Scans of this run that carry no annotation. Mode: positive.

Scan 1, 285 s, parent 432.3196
107.088 257
109.104 140
121.104 227
133.104 351
135.120 325
145.104 155
147.120 305
149.062 179
149.136 318
158.084 262
159.121 169
161.136 341
163.154 132
173.136 128
175.153 141
177.132 208
185.137 128
187.155 157
189.129 145
189.168 135
199.153 133
201.169 242
203.185 131
211.153 138
213.167 198
215.185 332
227.184 139
229.202 157
231.180 165
245.198 158
321.266 539
322.267 170
339.276 782
340.278 196
414.310 999
415.313 190

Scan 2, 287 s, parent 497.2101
117.071 86
131.089 22
133.105 51
149.140 20
157.104 39
175.115 100
235.138 30
257.122 38
259.100 691
260.104 87
261.115 999
262.119 108
317.145 69
377.166 162
378.168 22
437.185 241
438.189 32
495.261 27
497.210 199

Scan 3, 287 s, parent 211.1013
77.040 70
84.963 22
91.057 25
95.051 121
105.036 999
106.040 65
149.062 477
150.065 36
169.080 53
193.080 46

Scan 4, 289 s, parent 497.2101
95.053 29
117.072 34
147.121 33
157.109 30
175.116 58
176.120 22
215.027 43
235.140 36
259.099 999
260.103 114
261.069 21
261.115 908
262.119 117
317.142 62
377.165 88
437.186 125
438.192 39
495.243 24
495.307 26
497.210 103

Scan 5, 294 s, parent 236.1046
95.050 94
105.036 999
149.015 101
153.027 72
157.021 53
163.079 226
167.030 53
171.035 168
181.060 49
183.035 62
189.048 199
193.043 56
197.050 48
199.068 64
201.046 52
207.035 47
207.057 100
209.053 99
219.061 42
227.065 325

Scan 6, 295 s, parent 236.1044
95.051 77
105.036 999
163.078 238
171.035 38
189.048 61
227.064 79

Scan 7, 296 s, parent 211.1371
77.041 78
79.054 23
81.034 23
81.073 34
83.053 37
91.056 29
93.074 27
95.050 124
95.087 22
105.036 999
105.072 45
106.039 55
149.062 433
150.066 57
194.072 24

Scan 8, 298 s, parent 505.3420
105.070 17
109.067 15
125.099 30
148.009 20
163.117 27
181.126 34
191.110 38
209.125 15
227.132 138
233.081 28
241.149 15
245.145 22
261.114 37
261.227 15
265.145 21
267.162 23
283.161 24
293.149 17
453.255 21
471.268 31
472.275 15
503.265 27
503.307 74
505.344 999

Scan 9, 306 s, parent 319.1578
95.088 40
105.035 52
106.039 80
149.064 85
150.069 112
151.070 51
197.015 51
197.120 113
319.159 999

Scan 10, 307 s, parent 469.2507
119.019 202
119.090 93
125.098 114
133.102 201
149.064 125
149.100 90
163.118 111
165.091 79
171.102 86
175.154 73
179.107 92
189.115 123
189.170 82
227.132 109
233.084 581
234.089 85
261.114 999
262.119 117
277.077 133
357.288 169
381.094 105
466.301 84
467.268 222
469.253 564

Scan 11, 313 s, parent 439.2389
113.061 95
149.061 67
159.120 50
183.122 48
184.103 53
209.133 62
211.099 48
233.077 66
295.167 48
397.278 109
436.281 339
437.174 61
437.255 154
437.346 79
439.238 999

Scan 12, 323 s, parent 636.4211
84.046 48
126.057 494
127.058 38
138.058 308
144.069 92
147.117 26
161.136 27
168.068 133
186.079 182
204.090 999
205.092 59
222.102 28
227.132 21
319.195 28
321.209 42
337.111 58
365.146 41
395.295 20
397.312 25
398.320 22
399.333 89
633.373 39
633.434 29

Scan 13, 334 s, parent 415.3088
105.034 50
149.061 46
153.129 56
161.137 57
209.118 97
215.023 47
247.090 51
371.206 46
389.231 53
413.292 81
415.308 999

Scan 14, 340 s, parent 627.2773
89.058 27
125.097 24
189.112 23
213.116 64
227.130 78
228.136 24
245.077 24
249.073 23
263.081 27
301.099 33
315.196 26
337.107 41
365.138 25
439.169 102
440.173 37
453.184 82
457.178 109
458.004 32
471.187 26
472.197 30
478.008 32
479.999 35
505.211 28
540.012 24
541.014 44
542.013 102
560.029 51
565.220 38
623.038 63
623.931 29
624.041 999
624.318 44
625.045 120
625.309 48
625.356 64
627.272 216

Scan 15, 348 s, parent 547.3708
81.073 36
107.088 49
147.118 36
191.107 44
193.123 42
227.136 51
233.082 230
245.141 40
261.114 55
267.066 44
335.188 38
335.223 77
337.109 999
337.248 31
338.114 212
338.242 32
429.266 53
431.282 37
545.276 62
545.362 427
547.375 996

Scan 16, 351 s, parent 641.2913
125.097 44
149.063 46
149.136 44
189.115 45
227.073 34
227.131 599
228.134 118
245.072 119
263.083 389
280.266 154
281.267 42
295.232 59
301.099 178
302.104 37
324.150 65
325.196 34
329.208 40
335.191 40
335.223 84
337.111 219
337.232 53
338.112 53
351.174 39
397.157 47
415.168 163
453.183 960
454.188 255
455.187 102
471.128 34
471.197 544
472.199 132
638.350 46
638.404 50
639.368 91
641.292 999

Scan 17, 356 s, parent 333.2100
69.069 20
95.051 23
95.086 27
105.035 325
106.038 33
109.101 25
119.085 24
135.116 22
149.061 999
150.065 143
197.015 30
247.091 30
285.073 25
333.208 135

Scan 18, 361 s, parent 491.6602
105.035 381
106.038 32
149.061 594
150.065 66
179.004 40
197.014 63
215.025 115
267.057 57
273.081 30
285.068 90
334.100 999
335.103 123
336.098 21
345.068 33
371.085 124
372.087 25
389.095 91
475.111 289
476.115 84

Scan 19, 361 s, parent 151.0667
77.040 275
78.043 30
95.050 351
96.054 43
105.036 999
106.039 159
149.062 174

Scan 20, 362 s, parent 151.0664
77.040 268
78.043 30
95.050 361
96.054 43
105.036 999
106.039 161
149.061 176

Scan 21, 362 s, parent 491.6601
105.035 393
106.038 33
149.061 611
150.065 63
179.004 35
197.014 71
215.025 110
267.057 59
273.081 27
285.068 90
334.100 999
335.102 117
336.097 23
345.068 33
371.084 126
372.087 24
389.094 93
475.111 298
476.115 87

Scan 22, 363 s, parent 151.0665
77.040 263
78.043 23
95.050 346
96.054 42
105.036 999
106.039 144
149.061 164

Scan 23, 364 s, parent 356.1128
105.035 437
119.050 64
149.061 999
150.066 37
179.002 33
197.014 51
215.025 124
267.057 24
285.070 43
311.082 51

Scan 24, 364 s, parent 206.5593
77.039 153
95.051 235
105.034 999
106.038 54
117.003 74
150.984 95
160.993 186
168.995 102
179.003 367
197.015 668
198.019 66

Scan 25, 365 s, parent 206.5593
77.039 68
95.050 199
105.035 999
106.038 78
150.986 77
160.995 187
168.997 61
179.005 377
197.015 661
198.016 78
202.018 50

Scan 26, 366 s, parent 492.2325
95.050 22
105.034 473
106.040 46
149.061 801
150.065 86
179.002 48
184.075 113
197.015 58
215.023 113
267.057 68
273.079 38
285.068 150
326.168 113
326.667 39
327.168 21
334.100 999
335.103 83
335.174 125
335.674 60
336.093 20
337.208 32
345.064 28
355.219 153
356.219 37
371.084 171
372.088 49
373.229 288
374.231 48
389.094 110
390.098 23
391.241 75
475.110 233
476.114 87
481.153 21
490.338 20

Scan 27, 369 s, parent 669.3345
127.077 32
149.061 55
189.116 45
197.193 30
229.076 45
231.092 56
253.144 29
261.103 68
275.118 48
329.169 30
337.108 209
338.109 151
339.253 40
353.081 76
353.205 103
355.113 33
355.157 32
355.219 176
356.225 33
357.201 40
359.223 58
369.204 48
370.201 31
371.212 364
372.216 67
373.163 31
373.229 999
374.233 226
389.224 128
391.239 396
392.245 69
393.246 33
479.200 71
497.206 32
667.310 136
669.338 165

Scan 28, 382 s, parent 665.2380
335.220 26
337.106 638
338.111 135
351.123 999
352.126 212
353.128 22

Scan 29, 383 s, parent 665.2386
337.107 761
338.110 140
351.122 999
352.126 182
353.131 30

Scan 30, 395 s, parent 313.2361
105.034 383
125.060 40
149.060 999
150.063 46
313.236 237

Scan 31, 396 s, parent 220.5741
77.039 112
95.049 94
105.034 840
117.001 64
132.975 53
148.987 61
150.986 292
151.991 44
160.989 110
168.995 229
179.002 378
197.013 574
209.028 45
212.985 35
215.023 999
216.029 47

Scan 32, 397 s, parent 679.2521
335.220 25
337.106 999
338.109 198
339.111 25
365.137 597
366.141 136
367.145 21

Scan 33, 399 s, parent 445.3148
81.071 36
105.034 108
163.076 69
215.025 40
295.088 32
419.175 70
443.288 66
445.314 999

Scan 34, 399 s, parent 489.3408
105.033 76
121.102 49
123.120 41
127.112 48
149.058 49
155.106 43
159.115 44
163.076 63
227.129 91
401.165 73
419.184 245
437.190 86
438.196 42
486.274 66
487.327 206
489.341 999

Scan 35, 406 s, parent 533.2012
105.034 869
106.037 66
149.060 50
163.076 999
164.079 110
179.002 45
197.013 83
209.066 37
215.023 138
240.093 39
249.097 29
295.086 30
301.110 301
302.113 22
313.096 31
319.049 29
341.070 38
359.081 38
362.128 705
363.132 90
381.102 140
382.106 34
399.112 483
400.115 121
401.115 21
503.138 801
504.142 249
505.144 44
521.149 272
522.152 92

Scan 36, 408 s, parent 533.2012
105.034 910
106.037 70
149.060 93
160.991 21
163.076 999
164.079 103
179.001 43
197.012 85
209.065 32
215.023 129
240.092 35
249.095 27
261.079 25
295.086 31
301.109 276
302.115 24
313.095 32
319.048 54
341.071 25
359.081 27
362.128 649
363.131 80
364.128 22
381.101 137
382.106 24
399.112 499
400.115 109
401.118 20
503.138 775
504.140 235
505.144 53
521.148 242
522.152 78

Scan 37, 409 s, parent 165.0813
77.039 224
78.043 20
95.049 342
96.053 39
105.035 999
106.038 149

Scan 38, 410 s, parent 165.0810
77.039 236
78.043 20
95.049 354
96.052 39
105.035 999
106.038 158

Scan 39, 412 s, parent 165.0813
77.039 208
78.042 24
95.049 364
96.053 37
105.035 999
106.038 136

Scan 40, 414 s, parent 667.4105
89.060 661
102.068 151
121.065 193
124.082 153
133.086 999
144.078 601
147.080 136
165.091 174
166.091 337
177.112 558
188.105 191
221.140 151
247.207 418
291.232 414
292.237 124
311.206 124
337.103 226
337.203 239
353.179 232
365.135 530
366.143 550
367.150 160
371.166 463
407.203 299
451.231 455
495.256 317
539.285 148
549.657 199
551.318 318
551.659 177
564.325 145
571.652 127
665.391 270
665.426 310
665.712 202

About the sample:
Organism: Homo sapiens
Mass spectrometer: maXis
Preparation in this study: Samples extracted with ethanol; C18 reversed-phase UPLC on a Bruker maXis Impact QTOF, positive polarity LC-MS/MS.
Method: C18 RP-UPLC maXis Impact positive mode
Material: feces
Clinical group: healthy late preterm infant
